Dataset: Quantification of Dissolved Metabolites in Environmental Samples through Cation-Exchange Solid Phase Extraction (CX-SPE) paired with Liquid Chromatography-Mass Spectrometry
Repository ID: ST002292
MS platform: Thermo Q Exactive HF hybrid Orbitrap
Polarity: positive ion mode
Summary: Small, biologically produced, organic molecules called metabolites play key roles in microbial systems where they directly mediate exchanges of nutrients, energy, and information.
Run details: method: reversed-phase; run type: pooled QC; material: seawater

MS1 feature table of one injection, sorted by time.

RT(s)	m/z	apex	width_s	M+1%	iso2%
578	277.216	9.8e4	5	-	-
578	199.988	2.2e5	3	-	-
578	352.154	1.2e5	3	23	-
578	380.186	6.8e4	4	-	-
579	297.073	1.6e5	5	19	-
579	219.113	1.2e5	3	-	-
579	209.077	1.1e5	38	-	-
579	329.215	7.6e4	11	-	-
579	534.255	2.6e5	3	30	-
579	517.228	1.0e5	2	28	-
580	103.032	2.1e5	369	-	-
580	539.210	6.5e4	4	-	-
580	327.159	1.3e5	3	26	-
581	317.211	3.0e5	4	-	-
582	111.021	4.4e5	3	-	-
582	295.227	7.4e4	7	-	-
582	488.207	9.0e4	3	-	-
582	468.166	8.7e4	4	31	-
582	404.264	1.5e5	9	-	-
583	359.128	6.7e4	4	-	-
583	355.238	3.2e5	3	24	-
584	281.248	9.9e4	3	-	-
584	474.210	2.8e5	5	24	-
584	283.133	1.9e5	3	19	-
584	299.258	1.2e5	3	-	-
584	265.122	1.1e5	3	-	-
584	219.138	9.0e4	3	-	-
584	336.311	8.1e4	3	-	-
584	308.280	4.1e5	3	18	-
584	279.207	2.9e5	4	20	-
584	360.181	2.4e5	4	25	-
584	291.253	2.2e5	3	19	-
584	256.227	1.0e5	7	-	-
584	313.235	9.8e4	2	-	-
584	153.993	9.4e4	337	-	-
584	410.160	9.1e4	8	-	-
584	151.096	6.5e4	4	-	-
585	149.060	5.2e5	4	9	-
585	337.105	4.7e5	3	20	-
585	332.149	2.4e5	3	21	-
585	199.988	2.1e5	110	-	-
585	111.021	4.9e5	9	-	-
585	315.123	1.8e5	4	20	-
585	430.201	1.2e5	4	35	-
585	488.099	7.4e4	7	31	-
586	95.050	2.9e5	9	-	-
586	357.261	1.0e5	3	-	-
586	380.337	6.5e4	3	-	-
587	335.279	3.0e5	3	18	-
587	472.212	8.0e4	3	-	-
587	239.623	1.7e5	3	27	-
587	102.092	2.3e5	2	-	-
588	279.232	1.9e5	3	15	-
588	230.248	7.6e4	4	-	-
588	332.280	3.0e5	3	21	-
588	297.243	1.8e5	3	19	-
588	401.288	1.6e5	3	24	-
588	379.306	1.5e5	3	-	-
588	218.130	1.0e5	3	30	-
588	356.280	9.5e4	2	-	-
588	337.235	7.9e4	3	-	-
588	315.253	1.8e5	3	16	-
589	102.092	2.3e5	7	-	-
589	440.358	3.9e5	3	24	-
589	331.230	3.1e5	7	20	-
589	299.034	9.3e4	4	-	-
590	291.253	1.0e5	3	-	-
590	484.385	9.9e4	3	35	-
590	219.138	9.4e4	3	-	-
590	299.258	1.3e5	3	-	-
590	303.232	6.6e4	4	-	-
591	239.107	3.5e5	3	16	-
591	528.411	7.7e4	3	-	-
593	267.172	8.0e4	4	-	-
594	281.117	1.0e5	4	-	-
594	352.154	7.2e4	9	-	-
594	263.107	2.2e5	4	-	-
595	502.241	1.8e5	5	25	-
595	200.201	1.5e5	3	-	-
595	442.202	1.4e5	5	28	-
595	314.183	7.2e4	3	-	-
595	188.563	3.2e5	10	-	-
595	135.097	1.1e5	3	-	-
595	313.180	1.0e5	3	-	-
596	95.050	2.9e5	28	-	-
597	371.092	5.0e5	8	25	-
597	468.166	8.4e4	4	-	-
597	374.254	7.7e4	5	-	-
597	181.014	7.1e4	12	-	-
598	430.202	1.8e5	3	25	-
598	239.623	7.1e4	5	-	-
598	222.488	6.5e4	4	-	-
598	166.064	1.2e5	341	-	-
598	141.014	8.3e4	339	-	-
598	302.305	2.2e5	8	20	-
598	315.253	1.0e5	6	-	-
598	447.347	9.6e4	41	-	-
599	167.994	1.6e5	9	-	-
599	274.035	2.8e5	5	14	10
600	91.030	1.1e5	99	-	-
